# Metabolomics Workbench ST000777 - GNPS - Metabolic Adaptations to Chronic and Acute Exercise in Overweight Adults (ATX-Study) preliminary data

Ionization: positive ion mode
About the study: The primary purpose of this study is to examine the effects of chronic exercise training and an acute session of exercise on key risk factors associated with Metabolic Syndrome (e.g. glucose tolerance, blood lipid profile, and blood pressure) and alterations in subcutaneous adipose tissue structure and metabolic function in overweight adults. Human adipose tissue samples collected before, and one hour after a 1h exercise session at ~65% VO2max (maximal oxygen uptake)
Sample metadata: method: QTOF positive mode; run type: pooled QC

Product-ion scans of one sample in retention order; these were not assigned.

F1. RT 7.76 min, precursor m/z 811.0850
184.074 (35), 264.267 (4), 612.604 (3), 626.577 (9), 627.587 (73), 630.629 (11), 750.591 (4), 751.579 (100), 792.673 (25)

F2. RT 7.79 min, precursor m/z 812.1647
184.073 (100), 185.079 (6), 264.272 (11), 265.273 (7), 613.616 (7), 626.587 (6), 627.594 (8), 628.588 (25), 628.606 (9), 631.622 (20), 632.641 (3), 652.605 (11), 653.609 (4), 750.577 (19), 751.583 (8), 752.581 (32), 776.583 (7), 776.608 (14), 777.596 (8), 782.639 (5), 787.622 (7), 787.638 (5), 787.677 (27), 788.667 (27), 793.676 (44), 809.650 (59), 810.656 (35), 812.173 (33)

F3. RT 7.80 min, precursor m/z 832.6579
184.072 (8), 612.605 (2), 630.616 (5), 649.510 (5), 649.538 (1), 691.583 (2), 691.609 (4), 773.516 (12), 774.640 (32), 792.541 (2), 803.122 (3), 813.673 (2), 832.661 (100)

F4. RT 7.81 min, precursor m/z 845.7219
184.074 (18), 786.564 (5), 787.673 (100), 845.721 (16)

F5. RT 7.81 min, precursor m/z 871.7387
184.074 (17), 812.569 (4), 813.613 (3), 813.687 (100), 871.739 (15)

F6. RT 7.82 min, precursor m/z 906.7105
184.074 (13), 846.639 (3), 848.655 (100), 906.702 (24)

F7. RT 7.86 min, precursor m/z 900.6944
184.074 (15), 543.281 (1), 571.320 (2), 602.334 (1), 602.367 (1), 630.406 (1), 813.626 (1), 813.685 (20), 818.675 (1), 840.596 (2), 841.598 (1), 842.661 (1), 883.710 (2), 900.685 (100)

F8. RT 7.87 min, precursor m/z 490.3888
55.059 (4), 83.086 (4), 100.114 (58), 149.025 (2), 473.361 (13), 490.384 (100)

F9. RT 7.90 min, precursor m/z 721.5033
59.066 (3), 184.067 (2), 184.078 (3), 370.344 (2), 580.539 (14), 721.506 (100)

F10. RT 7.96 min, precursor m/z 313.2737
57.073 (6), 71.086 (7), 81.068 (4), 91.056 (70), 149.023 (72), 205.082 (18), 205.094 (6), 222.122 (4), 313.275 (100)

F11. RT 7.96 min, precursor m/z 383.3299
57.075 (3), 129.070 (7), 133.089 (7), 322.991 (7), 339.001 (15), 341.187 (15), 365.310 (8), 383.332 (100)

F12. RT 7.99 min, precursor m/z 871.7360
184.075 (19), 688.566 (9), 784.599 (7), 811.662 (3), 812.565 (19), 812.587 (4), 813.681 (100), 871.723 (11)

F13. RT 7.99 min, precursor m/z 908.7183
184.076 (7), 823.690 (4), 850.671 (100)

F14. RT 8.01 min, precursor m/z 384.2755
93.069 (6), 119.085 (2), 121.061 (2), 121.069 (4), 165.089 (23), 227.130 (18), 255.126 (34), 288.928 (15), 384.277 (100)

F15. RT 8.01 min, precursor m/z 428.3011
88.112 (6), 102.129 (18), 209.117 (4), 271.144 (7), 271.164 (16), 428.300 (100)

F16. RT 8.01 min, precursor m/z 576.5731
177.110 (21), 191.107 (27), 236.234 (62), 391.282 (13), 447.265 (9), 559.327 (20), 559.359 (8), 559.393 (53), 576.567 (100)

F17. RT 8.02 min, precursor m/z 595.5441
237.240 (3), 313.274 (22), 339.290 (20), 577.516 (100), 577.576 (21), 595.543 (7)

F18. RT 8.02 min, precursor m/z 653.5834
59.064 (100), 59.075 (16), 263.239 (10), 355.282 (75), 356.308 (69), 408.322 (37), 520.455 (56), 618.532 (15), 618.553 (15)

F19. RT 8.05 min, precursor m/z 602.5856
88.117 (2), 133.090 (1), 177.115 (1), 212.119 (2), 262.253 (32), 264.265 (3), 280.261 (6), 329.293 (1), 340.356 (1), 416.254 (2), 436.232 (2), 529.482 (5), 567.522 (8), 584.566 (1), 584.592 (3), 602.584 (100)

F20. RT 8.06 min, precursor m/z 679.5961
59.062 (14), 369.349 (1), 381.297 (2), 382.302 (7), 602.537 (2), 679.599 (100)

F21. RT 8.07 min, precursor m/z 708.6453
88.075 (5), 88.113 (60), 114.069 (2), 184.066 (2), 277.215 (3), 317.205 (3), 318.210 (5), 336.181 (3), 336.198 (2), 369.355 (5), 439.216 (10), 495.249 (3), 495.266 (12), 551.315 (14), 551.344 (5), 593.495 (6), 593.547 (3), 607.378 (3), 607.397 (5), 663.435 (8), 663.457 (5), 663.491 (6), 691.462 (5), 708.649 (100)

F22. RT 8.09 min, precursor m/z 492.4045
100.116 (7), 102.129 (91), 251.045 (6), 307.108 (30), 363.177 (23), 369.015 (5), 391.278 (9), 409.206 (7), 411.091 (10), 419.239 (32), 475.305 (38), 492.399 (100)

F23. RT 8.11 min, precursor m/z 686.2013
221.084 (3), 223.088 (9), 342.010 (8), 343.005 (8), 355.055 (17), 356.064 (3), 429.085 (3), 431.082 (35), 686.205 (100)

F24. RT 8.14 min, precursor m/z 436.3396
149.024 (50), 167.038 (4), 279.160 (3), 391.291 (57), 419.322 (3), 419.348 (18), 436.340 (100)

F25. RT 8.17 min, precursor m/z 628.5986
183.174 (5), 262.253 (8), 327.294 (5), 328.296 (5), 340.297 (6), 355.284 (3), 383.317 (16), 411.348 (100), 439.379 (58), 467.413 (14), 593.541 (29)

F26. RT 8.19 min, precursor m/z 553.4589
157.104 (3), 372.097 (5), 553.455 (100)

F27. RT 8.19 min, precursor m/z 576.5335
95.081 (2), 102.128 (2), 133.083 (13), 277.219 (8), 321.244 (4), 447.250 (5), 559.369 (9), 559.387 (33), 559.446 (3), 576.536 (100)

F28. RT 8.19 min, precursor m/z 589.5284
59.063 (41), 221.117 (20), 516.468 (16), 589.534 (100)

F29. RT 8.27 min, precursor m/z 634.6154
250.260 (5), 262.252 (35), 280.268 (6), 354.373 (6), 586.581 (4), 598.593 (8), 616.604 (100), 634.615 (33)

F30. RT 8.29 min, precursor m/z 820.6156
184.074 (19), 186.072 (6), 429.236 (13), 430.231 (2), 430.244 (5), 518.871 (2), 637.641 (6), 761.443 (7), 761.528 (5), 761.555 (7), 761.596 (3), 761.631 (3), 762.582 (7), 762.609 (27), 763.675 (2), 778.604 (5), 802.699 (9), 816.702 (13), 817.719 (2), 820.617 (100)

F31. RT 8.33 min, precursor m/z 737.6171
59.063 (12), 180.005 (5), 369.363 (4), 370.356 (9), 413.277 (2), 579.535 (54), 612.250 (6), 677.479 (6), 702.585 (30), 737.624 (100)

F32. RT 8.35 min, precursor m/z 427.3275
185.119 (33), 306.944 (86), 418.326 (100)

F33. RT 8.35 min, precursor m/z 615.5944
313.274 (20), 314.279 (14), 328.294 (4), 341.305 (15), 342.310 (19), 580.539 (100), 598.546 (5)

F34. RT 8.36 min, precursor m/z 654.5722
69.070 (2), 81.071 (2), 184.075 (1), 355.287 (29), 381.290 (10), 381.307 (20), 383.320 (17), 409.327 (7), 409.350 (4), 437.357 (2), 437.376 (12), 465.398 (15), 493.419 (10), 521.449 (9), 549.490 (9), 577.524 (21), 619.567 (12), 636.617 (4), 636.643 (4), 654.573 (100)

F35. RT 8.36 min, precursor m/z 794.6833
124.999 (2), 184.075 (21), 264.270 (18), 282.280 (4), 444.330 (1), 503.412 (1), 520.418 (1), 602.629 (1), 611.539 (8), 614.635 (5), 616.651 (3), 653.550 (1), 735.523 (4), 794.687 (100)

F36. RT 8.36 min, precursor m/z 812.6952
184.074 (45), 264.269 (26), 614.621 (12), 616.632 (4), 632.634 (50), 650.639 (8), 671.633 (3), 794.683 (100)

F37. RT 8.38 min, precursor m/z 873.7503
184.074 (16), 786.596 (9), 814.579 (9), 815.697 (100), 873.739 (26)

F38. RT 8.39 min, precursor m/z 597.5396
165.089 (17), 166.097 (23), 207.116 (5), 266.992 (4), 313.270 (23), 341.305 (16), 579.507 (4), 579.539 (100), 580.367 (14), 597.542 (4)

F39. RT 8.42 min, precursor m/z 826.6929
184.073 (100), 264.268 (6), 278.286 (13), 436.337 (6), 467.370 (9), 493.395 (13), 628.646 (8), 646.646 (33), 654.617 (16), 664.663 (7), 767.474 (4), 767.593 (11), 768.577 (4), 778.612 (24), 797.141 (8), 808.702 (77), 814.682 (5), 815.699 (87), 816.700 (6)

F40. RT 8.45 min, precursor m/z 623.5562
236.238 (4), 264.269 (18), 265.273 (13), 587.594 (8), 604.605 (12), 605.604 (100)

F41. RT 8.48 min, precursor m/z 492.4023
60.086 (6), 102.128 (100), 307.112 (5), 363.178 (25), 383.069 (4), 419.236 (12), 475.298 (18), 492.404 (44)

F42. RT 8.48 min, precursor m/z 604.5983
224.244 (2), 236.236 (35), 250.253 (2), 254.248 (5), 264.269 (8), 282.283 (2), 574.579 (2), 586.594 (9), 604.604 (100)

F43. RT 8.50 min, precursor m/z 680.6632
59.062 (5), 239.239 (3), 245.229 (3), 263.239 (6), 313.277 (4), 369.350 (11), 379.282 (10), 379.302 (4), 381.304 (12), 383.316 (74), 407.316 (80), 409.340 (6), 435.350 (14), 437.371 (4), 439.209 (4), 495.267 (20), 547.477 (16), 551.321 (13), 551.339 (6), 575.505 (80), 603.531 (11), 607.386 (29), 663.456 (100), 663.555 (7), 680.671 (30)

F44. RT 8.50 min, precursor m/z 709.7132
59.063 (3), 60.078 (1), 88.114 (22), 236.242 (3), 604.606 (18), 664.452 (2), 709.719 (100)

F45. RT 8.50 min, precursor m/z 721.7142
59.062 (39), 74.097 (5), 162.132 (5), 184.076 (7), 236.233 (11), 264.258 (7), 321.204 (8), 321.216 (15), 328.293 (8), 369.347 (72), 370.347 (15), 370.362 (16), 580.539 (100), 604.590 (63), 604.617 (48), 604.638 (10), 622.623 (23), 661.520 (53), 686.553 (37), 704.569 (30), 721.718 (60)

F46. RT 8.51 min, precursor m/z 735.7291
59.059 (1), 59.065 (2), 88.113 (27), 184.073 (9), 262.252 (3), 264.267 (3), 278.294 (1), 282.281 (4), 339.286 (3), 349.200 (1), 612.621 (2), 618.615 (8), 630.622 (21), 636.633 (1), 636.658 (1), 648.635 (8), 718.541 (5), 718.718 (3), 735.733 (100)

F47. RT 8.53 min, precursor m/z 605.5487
59.062 (2), 214.158 (2), 215.127 (1), 236.233 (2), 605.547 (100)

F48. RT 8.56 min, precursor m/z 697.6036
147.119 (5), 148.120 (3), 293.212 (7), 294.223 (7), 311.218 (26), 312.223 (5), 369.356 (64), 370.359 (100), 582.534 (5), 582.558 (10), 662.560 (10), 680.565 (26)

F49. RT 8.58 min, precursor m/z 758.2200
147.066 (1), 184.074 (4), 207.029 (1), 221.086 (3), 265.009 (1), 267.003 (1), 281.051 (16), 295.103 (1), 299.058 (1), 326.969 (1), 341.017 (8), 355.073 (5), 369.122 (1), 400.977 (1), 415.037 (3), 429.090 (7), 503.112 (8), 758.217 (100)

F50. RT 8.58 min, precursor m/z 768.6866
88.114 (21), 184.074 (52), 203.182 (3), 308.287 (3), 308.295 (8), 308.311 (2), 309.297 (9), 309.311 (2), 310.310 (54), 311.314 (4), 341.304 (7), 361.275 (22), 362.284 (6), 369.354 (4), 551.482 (7), 579.526 (5), 579.553 (3), 585.476 (8), 585.552 (3), 627.530 (20), 627.549 (7), 651.643 (5), 663.536 (2), 686.605 (5), 709.512 (5), 750.534 (7), 750.623 (11), 768.680 (100)

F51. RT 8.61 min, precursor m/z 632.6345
262.256 (4), 263.259 (2), 266.275 (1), 266.287 (8), 268.294 (4), 284.288 (2), 284.308 (3), 614.623 (14), 632.630 (100)
